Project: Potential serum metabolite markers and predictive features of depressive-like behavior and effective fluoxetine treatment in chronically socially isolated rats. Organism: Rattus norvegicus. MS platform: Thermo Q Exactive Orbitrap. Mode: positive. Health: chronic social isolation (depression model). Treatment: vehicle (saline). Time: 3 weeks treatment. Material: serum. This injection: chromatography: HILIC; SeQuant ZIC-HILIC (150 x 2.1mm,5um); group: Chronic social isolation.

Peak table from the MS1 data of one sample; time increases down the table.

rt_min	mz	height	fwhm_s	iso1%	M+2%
16.38	160.1806	3.2e4	30	-	-
16.38	98.0963	2.9e4	26	-	-
16.43	130.1222	1.9e5	13	-	-
16.43	223.1436	1.6e5	13	-	-
16.43	253.1288	5.1e4	17	-	-
16.43	113.9633	3.5e4	23	-	-
16.49	84.0806	8.0e5	36	-	-
16.49	70.0651	7.2e5	16	-	-
16.49	523.3410	6.0e5	13	-	-
16.49	84.0573	5.4e5	199	-	-
16.49	114.1024	3.5e5	16	-	-
16.49	60.0446	3.2e5	26	-	-
16.49	697.4521	3.2e5	10	-	-
16.49	157.1082	3.0e5	13	-	-
16.49	131.1289	2.2e5	13	-	-
16.49	117.0738	2.1e5	16	-	-
16.49	112.0867	1.5e5	16	-	-
16.49	122.0842	1.4e5	20	-	-
16.49	275.0430	1.4e5	16	-	-
16.49	179.0895	1.2e5	20	-	-
16.49	138.1051	1.2e5	16	-	-
16.49	184.1293	1.1e5	13	-	-
16.49	857.1247	8.8e4	16	-	-
16.49	167.1038	8.2e4	20	-	-
16.49	180.0735	8.2e4	20	-	-
16.49	403.1490	8.0e4	16	-	-
16.49	74.0231	7.6e4	13	-	-
16.49	270.0639	7.2e4	13	-	-
16.49	251.1850	4.8e4	750	-	-
16.49	196.1257	3.7e4	46	-	-
16.49	125.9858	2.7e4	30	-	-
16.49	105.0443	2.5e4	16	-	-
16.49	118.1224	2.5e4	96	-	-
16.49	300.2010	2.5e4	23	-	-
16.49	101.0725	2.3e4	90	-	-
16.49	108.0572	2.1e4	79	-	-
16.54	175.1266	1.4e6	16	-	-
16.54	175.1125	1.1e6	16	-	-
16.54	64.0159	9.3e5	50	-	-
16.54	175.1295	4.8e5	16	-	-
16.54	184.1236	4.2e5	16	-	-
16.54	359.2378	3.2e5	13	-	-
16.54	72.0807	2.9e5	46	-	-
16.54	175.1323	1.9e5	16	-	-
16.54	292.1968	9.7e4	16	-	-
16.54	207.1087	7.4e4	16	-	-
16.54	545.3227	7.3e4	13	-	-
16.54	115.0864	6.5e4	16	-	-
16.54	167.0448	4.1e4	23	-	-
16.54	170.1172	3.8e4	30	-	-
16.54	213.0745	3.7e4	16	-	-
16.54	294.2267	3.2e4	33	-	-
16.54	140.0815	2.9e4	89	-	-
16.54	226.1643	2.7e4	351	-	-
16.54	356.3510	2.4e4	33	-	-
16.60	371.2115	2.9e5	20	-	-
16.60	109.0758	2.2e5	10	-	-
16.60	252.1336	1.4e5	13	-	-
16.60	170.0984	1.0e5	26	-	-
16.60	83.0732	3.4e4	23	-	-
16.60	117.1020	2.4e4	162	-	-
16.60	86.0233	1.8e4	30	-	-
16.65	126.1024	7.0e5	13	-	-
16.65	153.0656	5.9e5	13	-	-
16.65	171.0899	2.8e5	13	-	-
16.65	204.1339	2.1e5	13	-	-
16.65	124.0867	2.1e5	23	-	-
16.65	125.0707	1.7e5	26	-	-
16.65	219.0825	1.4e5	26	-	-
16.65	96.0678	1.0e5	10	-	-
16.65	97.0759	9.1e4	86	-	-
16.65	274.1867	8.2e4	13	-	-
16.65	150.0579	7.4e4	33	-	-
16.65	178.0706	2.6e4	13	-	-
16.65	112.0392	2.4e4	20	-	-
16.65	182.0091	2.3e4	13	-	-
16.71	61.0398	6.1e5	16	-	-
16.71	60.0558	2.9e5	30	-	-
16.71	214.6466	1.2e5	13	-	-
16.71	213.1204	1.1e5	13	-	-
16.71	222.0675	2.9e4	30	-	-
16.76	302.1338	1.2e6	13	-	-
16.76	209.1280	6.5e5	13	-	-
16.76	74.0599	4.5e5	23	-	-
16.76	101.0789	3.0e5	302	-	-
16.76	100.0788	3.8e4	30	-	-
16.82	179.1280	1.4e6	13	15	-
16.82	221.1490	5.7e5	13	-	-
16.82	242.6413	4.4e5	17	-	-
16.82	357.2486	4.3e5	17	23	-
16.82	337.1705	1.3e5	23	-	-
16.82	256.2993	9.9e4	348	-	-
16.82	199.1801	6.6e4	597	-	-
16.82	362.1798	2.6e4	172	-	-
16.82	103.9550	2.4e4	26	-	-
16.87	123.0854	1.1e6	23	-	-
16.87	227.1132	3.7e5	13	-	-
16.87	74.0232	1.1e5	13	-	-
16.87	147.0657	9.9e4	13	-	-
16.87	337.1812	7.2e4	20	-	-
